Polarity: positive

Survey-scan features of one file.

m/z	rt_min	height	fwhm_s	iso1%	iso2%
1038.199	5.29	1.6e2	3	77	-
493.114	5.29	6.1e3	3	-	-
985.281	5.30	2.5e3	4	48	16
494.133	5.30	2.3e3	4	-	-
495.146	5.30	5.4e2	6	-	-
331.086	5.30	1.8e2	7	-	-
214.185	5.31	3.0e2	4	16	-
463.128	5.34	4.8e2	4	23	-
659.218	5.47	1.4e2	5	-	-
745.204	5.51	1.9e2	3	-	-
493.137	5.52	1.2e3	5	26	8
831.246	5.52	5.5e2	4	45	-
331.088	5.52	1.6e2	5	-	-
515.160	5.54	3.7e2	5	27	-
689.217	5.55	1.3e3	5	37	-
719.227	5.55	1.1e3	5	39	13
754.267	5.55	2.9e2	5	41	-
759.223	5.55	1.8e2	3	-	-
659.205	5.65	2.6e2	5	35	-
801.236	5.69	5.2e2	6	47	-
567.174	5.71	1.4e2	5	-	-
689.218	5.73	1.3e3	6	37	-
411.042	5.82	7.8e2	6	23	-
579.142	5.82	3.1e2	6	-	-
331.083	5.82	1.7e2	4	-	-
331.087	5.83	1.8e2	5	-	-
557.173	5.86	3.4e2	5	-	-
1705.113	5.88	2.1e2	4	-	-
158.967	6.06	1.3e2	26	-	-
689.222	6.13	2.7e2	8	-	-
689.209	6.31	1.5e2	6	-	-
399.206	6.34	1.3e2	7	-	-
761.240	6.44	2.1e3	7	38	-
557.170	6.44	8.8e2	7	38	-
796.277	6.44	6.8e2	7	45	15
801.234	6.44	4.4e2	8	45	-
873.193	6.44	1.6e2	7	48	-
158.967	6.60	1.5e2	27	-	-
158.965	6.78	1.5e2	5	-	-
331.084	7.10	1.0e3	8	22	-
527.158	7.14	6.3e2	4	-	-
195.143	7.19	2.6e2	6	-	-
275.203	7.20	9.0e2	7	24	-
351.217	7.20	8.9e2	5	22	-
293.216	7.20	6.1e2	4	23	3
710.378	7.20	5.2e2	3	-	-
364.138	7.20	2.2e2	8	-	-
713.363	7.20	1.6e2	4	-	-
527.160	7.33	4.0e2	4	35	-
714.415	7.54	1.9e2	3	-	-
715.422	7.58	1.2e2	3	-	-
353.232	7.63	1.1e3	4	-	-
295.231	7.63	7.0e2	4	24	-
715.416	7.63	6.3e2	3	29	57
277.219	7.63	4.5e2	5	22	-
195.142	7.63	4.5e2	5	-	-
598.321	7.63	3.7e2	5	-	-
599.328	7.63	2.7e2	4	26	-
149.138	7.63	1.6e2	5	15	-
307.093	7.63	1.3e2	9	-	-
714.408	7.64	7.3e2	4	-	-
161.135	7.64	3.1e2	3	-	-
354.241	7.64	2.6e2	5	-	-
213.156	7.64	1.4e2	3	-	-
279.095	7.67	1.3e2	2	-	-
197.158	7.72	2.5e2	7	-	-
238.072	7.72	2.2e2	5	-	-
482.238	7.73	7.7e2	4	-	-
179.145	7.73	7.5e2	7	-	-
161.134	7.73	6.0e2	3	-	-
483.244	7.73	4.1e2	4	-	-
269.091	7.73	2.3e2	8	-	-
485.245	7.73	1.9e2	3	-	-
237.153	7.73	1.3e2	5	-	-
197.160	7.74	2.2e2	6	-	-
269.086	7.74	2.2e2	4	-	-
111.021	7.83	1.3e2	14	-	-
607.317	7.97	2.0e2	7	-	-
549.311	7.99	6.8e2	6	33	7
567.324	7.99	3.3e2	5	-	-
638.245	7.99	2.1e2	5	-	-
301.260	7.99	1.8e2	5	31	-
531.296	7.99	1.6e2	5	-	-
531.301	8.00	1.2e2	3	-	-
158.967	8.27	1.7e2	54	-	-
158.967	8.57	1.6e2	53	-	-
409.168	9.11	3.7e2	10	-	-
388.190	9.11	3.5e2	9	20	-
432.247	9.12	1.7e2	11	-	-
105.072	9.14	1.8e2	9	15	-
387.183	9.15	1.2e3	9	-	-
418.230	9.16	3.0e2	12	-	-
158.967	9.77	1.4e2	36	-	-
337.242	10.22	3.0e2	9	-	-
346.303	10.25	1.4e2	13	-	-
694.409	10.26	3.2e2	11	-	-
730.302	10.26	2.2e2	12	-	-
353.274	10.27	4.9e2	12	-	-
699.371	10.27	4.8e2	5	39	-
694.416	10.27	3.1e2	8	-	-
497.321	10.27	2.1e2	11	-	-
659.371	10.27	1.7e2	4	-	-
354.282	10.27	1.2e2	5	-	-
497.313	10.28	2.1e2	5	-	-
158.970	10.31	1.3e2	11	-	-
381.267	10.33	2.5e2	13	-	-
390.330	10.33	1.5e2	9	30	-
390.324	10.34	1.5e2	8	-	-
659.372	10.38	1.6e2	5	-	-
699.367	10.38	4.4e2	12	-	-
476.284	10.39	4.4e2	12	-	-
518.328	10.43	1.6e3	12	28	-
520.287	10.52	2.5e2	3	-	-
699.371	10.54	4.2e2	6	39	-
730.299	10.55	1.7e2	13	59	-
353.276	10.55	3.5e2	13	26	-
694.414	10.55	2.5e2	13	-	-
520.278	10.60	2.3e2	4	-	-
700.368	10.61	1.3e2	5	-	-
699.363	10.65	3.3e2	5	-	-
730.313	10.66	1.4e2	4	-	-
519.338	10.68	2.7e2	7	-	-
476.288	10.73	3.2e2	6	-	-
335.267	10.74	1.3e2	6	-	-
277.222	10.92	4.6e2	14	-	-
479.305	11.15	2.8e2	11	-	-
337.280	11.17	1.4e2	14	-	-
542.323	11.20	1.4e2	3	-	-
520.341	11.21	2.8e3	29	31	7
487.250	11.25	1.9e2	7	-	-
505.261	11.26	2.6e2	13	-	-
333.246	11.29	9.5e2	15	-	-
538.311	11.30	1.3e2	6	-	-
353.281	11.31	1.9e2	4	-	-
487.255	11.32	1.9e2	8	-	-
527.244	11.36	2.5e2	14	-	-
542.327	11.36	1.2e2	9	-	-
334.252	11.37	2.6e2	14	-	-
478.298	11.44	1.1e3	30	29	-
522.303	11.44	5.3e2	15	25	-
579.291	11.48	3.3e2	14	-	-
353.275	11.52	3.7e2	16	-	-
635.215	11.52	1.3e2	11	-	-
523.302	11.55	1.4e2	6	-	-
537.310	11.59	5.5e2	17	32	-
487.253	11.65	4.1e2	15	27	-
335.265	11.69	4.4e2	15	27	-
279.241	11.69	1.5e2	4	-	-
353.277	11.70	3.2e2	5	-	-
279.238	11.72	1.5e2	3	-	-
333.248	11.73	2.5e2	14	-	-
333.252	11.75	2.3e2	5	26	-
527.246	11.76	1.6e2	13	-	-
579.300	11.90	1.6e2	7	-	-
337.281	11.92	1.9e2	16	-	-
484.394	11.94	1.3e2	4	-	-
313.245	11.96	1.7e2	13	-	-
445.320	11.97	1.9e2	16	-	-
401.294	11.99	3.5e2	15	-	-
522.290	11.99	1.6e2	14	-	-
396.342	11.99	1.3e2	9	-	-
440.362	12.01	1.7e2	9	-	-
455.295	12.04	1.3e2	5	-	-
454.301	12.07	3.7e2	5	-	-
484.391	12.08	1.4e2	9	28	-
357.268	12.11	3.4e2	14	-	-
379.313	12.11	1.3e2	14	-	-
496.345	12.12	1.1e3	16	-	-
335.275	12.13	4.1e2	12	-	-
440.367	12.13	1.6e2	16	-	-
112.018	12.14	1.4e2	84	-	-
396.341	12.14	1.2e2	4	-	-
497.348	12.15	2.9e2	14	-	-
454.302	12.20	3.3e2	6	-	-
522.362	12.22	3.7e2	16	-	-
522.362	12.51	2.6e2	14	-	-
337.278	13.44	5.1e2	24	24	-
457.241	13.58	1.3e2	15	-	-
417.243	13.58	1.3e2	12	-	-
465.266	13.98	2.9e2	6	-	-
506.265	13.98	1.2e2	6	-	-
312.268	14.02	2.4e2	11	16	-
483.280	14.04	1.3e2	10	-	-
374.311	14.10	1.3e2	8	-	-
335.162	14.12	1.8e2	7	-	-
506.263	14.12	1.6e2	6	-	-
279.236	14.13	5.2e2	9	-	-
352.332	14.13	1.2e2	9	-	-
541.196	14.20	1.3e2	14	-	-
311.261	14.22	1.1e3	32	-	-
733.462	14.22	8.2e2	8	46	14
312.268	14.23	2.8e2	21	-	-
965.552	14.23	1.8e2	18	52	-
505.260	14.24	6.8e2	32	27	-
465.267	14.24	4.1e2	24	-	-
531.411	14.26	2.8e2	9	-	-
447.257	14.27	3.6e2	30	27	-
539.198	14.28	2.7e2	32	-	-
506.263	14.29	1.7e2	7	-	-
483.278	14.31	1.7e2	16	-	-
